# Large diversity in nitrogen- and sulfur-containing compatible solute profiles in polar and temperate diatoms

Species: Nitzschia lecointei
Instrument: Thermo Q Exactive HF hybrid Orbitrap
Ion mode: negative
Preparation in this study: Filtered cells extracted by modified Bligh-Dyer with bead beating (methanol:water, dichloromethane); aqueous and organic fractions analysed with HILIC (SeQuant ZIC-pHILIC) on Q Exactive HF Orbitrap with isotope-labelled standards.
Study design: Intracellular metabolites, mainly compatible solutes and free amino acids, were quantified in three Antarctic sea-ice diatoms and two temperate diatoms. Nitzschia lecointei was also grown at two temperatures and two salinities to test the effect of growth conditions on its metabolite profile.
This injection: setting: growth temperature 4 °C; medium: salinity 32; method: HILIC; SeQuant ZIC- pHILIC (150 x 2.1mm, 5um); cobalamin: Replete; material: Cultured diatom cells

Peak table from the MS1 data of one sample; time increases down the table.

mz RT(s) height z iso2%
459.170 661 1.6e5 - -
125.035 661 1.2e5 - -
414.247 661 1.2e5 - -
335.095 661 1.1e5 - -
118.050 662 2.2e5 - -
215.067 662 2.1e5 - -
291.131 662 2.0e5 - -
146.058 662 1.9e5 - -
115.075 662 1.1e5 - -
201.019 662 1.1e5 - -
314.117 664 1.1e5 - -
60.869 665 5.6e5 - -
61.010 665 1.8e5 - -
159.029 665 1.7e5 - -
276.019 665 9.0e4 - -
105.045 666 7.2e5 - -
136.051 666 7.0e5 - -
120.056 666 6.9e5 - -
82.029 666 6.8e5 - -
163.062 666 6.6e5 - -
134.035 666 6.1e5 - -
95.024 666 5.5e5 - -
81.045 666 5.5e5 - -
171.067 666 5.5e5 - -
122.035 666 5.4e5 - -
131.035 666 5.2e5 - -
123.055 666 4.8e5 - -
150.066 666 4.8e5 - -
130.040 666 4.8e5 - -
107.024 666 4.6e5 - -
133.051 666 4.4e5 - -
97.040 666 4.0e5 - -
111.055 666 4.0e5 - -
108.019 666 3.9e5 - -
186.078 666 3.8e5 - -
147.066 666 3.6e5 - -
189.078 666 2.8e5 - -
93.008 666 2.5e5 - -
144.056 666 2.1e5 - -
210.008 666 2.0e5 - -
173.046 666 1.8e5 - -
191.056 666 1.5e5 - -
112.998 666 1.5e5 - -
173.082 666 1.4e5 - -
100.039 666 1.4e5 - -
273.177 667 2.6e5 - -
96.008 667 1.5e5 - -
227.454 668 2.0e5 - -
61.006 668 1.8e5 - -
185.041 668 1.5e5 - -
60.973 669 1.7e5 - -
230.039 670 1.7e5 - -
64.000 670 1.4e5 - -
87.019 670 1.3e5 - -
73.028 670 1.2e5 - -
148.952 670 1.1e5 - -
143.107 670 1.0e5 - -
206.163 671 1.0e5 - -
337.906 672 3.5e5 - -
152.001 672 1.4e5 - -
164.071 673 4.5e5 - -
114.935 673 1.8e5 - -
207.036 673 1.6e5 - -
173.046 673 8.0e4 - -
104.034 675 6.9e5 - -
61.027 675 3.2e5 - -
359.184 675 2.1e5 - -
339.037 677 1.2e5 - -
344.006 678 1.8e5 - -
61.003 679 3.3e5 - -
214.080 679 1.9e5 - -
115.039 679 1.2e5 - -
171.067 680 4.0e5 - -
131.035 680 3.9e5 - -
74.024 680 2.3e5 - -
111.055 680 2.3e5 - -
189.078 680 1.8e5 - -
66.009 681 6.6e5 - -
68.013 681 6.3e5 - -
148.051 681 6.0e5 - -
163.062 681 5.8e5 - -
120.056 681 5.4e5 - -
157.051 681 5.1e5 - -
121.051 681 5.1e5 - -
122.035 681 4.8e5 - -
136.051 681 4.8e5 - -
123.055 681 4.5e5 - -
134.035 681 4.4e5 - -
108.019 681 4.3e5 - -
159.067 681 4.3e5 - -
118.040 681 4.0e5 - -
107.024 681 3.8e5 - -
124.051 681 3.6e5 - -
150.066 681 3.6e5 - -
130.040 681 3.5e5 - -
90.009 681 3.2e5 - -
133.051 681 3.1e5 - -
95.024 681 2.8e5 - -
99.019 681 2.8e5 - -
147.067 681 2.8e5 - -
149.046 681 2.4e5 - -
114.935 681 2.3e5 - -
144.056 681 2.3e5 - -
111.019 681 2.2e5 - -
337.063 681 1.7e5 - -
96.008 681 1.7e5 - -
125.035 681 1.4e5 - -
160.051 681 1.2e5 - -
486.091 681 2.2e5 - -
320.011 681 1.3e5 - -
96.969 682 3.7e5 - -
80.916 682 3.3e5 - -
114.055 682 2.2e5 - -
72.008 682 1.4e5 - -
101.060 682 1.0e5 - -
60.974 683 1.5e5 - -
186.025 684 2.9e5 - -
202.003 684 1.3e5 - -
129.038 685 3.9e5 - -
214.080 685 2.5e5 - -
147.042 685 2.1e5 - -
191.019 685 1.5e5 - -
315.082 686 5.3e5 - -
315.069 686 2.8e5 - -
574.159 686 1.6e5 - -
168.027 687 7.3e5 - -
61.017 687 4.2e5 - -
488.163 687 2.8e5 - -
89.023 687 1.1e5 - -
227.453 688 2.0e5 - -
87.044 688 1.7e5 - -
163.039 688 1.4e5 - -
60.957 689 3.2e5 - -
425.132 689 1.4e5 - -
352.045 689 9.8e4 - -
131.034 690 6.6e5 - -
120.056 690 5.9e5 - -
105.045 690 5.4e5 - -
330.034 690 1.3e5 - -
206.163 690 9.8e4 - -
61.027 692 3.1e5 - -
125.000 692 2.5e5 - -
116.933 692 1.4e5 - -
100.039 692 1.2e5 - -
226.048 693 7.2e5 - -
181.027 693 4.3e5 - -
242.080 693 3.0e5 - -
192.988 693 2.9e5 - -
313.053 693 2.7e5 - -
241.072 693 2.4e5 - -
112.998 693 1.8e5 - -
513.199 693 1.4e5 - -
237.002 693 1.4e5 - -
115.039 693 1.4e5 - -
61.017 694 7.0e5 - -
428.110 694 3.1e5 - -
167.011 694 1.8e5 - -
60.974 694 1.8e5 - -
73.028 694 1.3e5 - -
152.995 695 5.2e5 - -
343.210 695 1.7e5 - -
214.080 696 2.1e5 - -
60.975 697 1.5e5 - -
301.066 699 1.7e5 - -
72.008 700 1.3e5 - -
115.075 700 1.3e5 - -
120.056 701 6.8e5 - -
148.051 701 6.7e5 - -
121.051 701 5.3e5 - -
171.067 701 5.3e5 - -
136.051 701 5.0e5 - -
90.970 701 5.0e5 - -
122.035 701 3.5e5 - -
389.134 701 3.0e5 - -
205.072 701 2.3e5 - -
662.104 701 2.0e5 - -
207.051 701 1.9e5 - -
191.056 701 1.5e5 - -
165.040 701 9.2e4 - -
115.003 702 3.1e5 - -
474.147 703 2.6e5 - -
61.002 704 4.3e5 - -
157.012 704 1.0e5 - -
287.050 705 2.5e5 - -
120.056 705 5.9e5 - -
110.035 705 3.5e5 - -
108.019 705 2.4e5 - -
146.071 705 2.2e5 - -
300.034 705 9.2e4 - -
255.233 706 6.2e5 - -
146.017 706 6.0e5 - -
131.035 706 6.0e5 - -
145.061 706 5.9e5 - -
157.051 706 4.8e5 - -
154.946 706 4.6e5 - -
159.067 706 3.5e5 - -
133.051 706 3.5e5 - -
107.024 706 2.9e5 - -
177.078 706 2.1e5 - -
61.006 707 2.0e5 - -
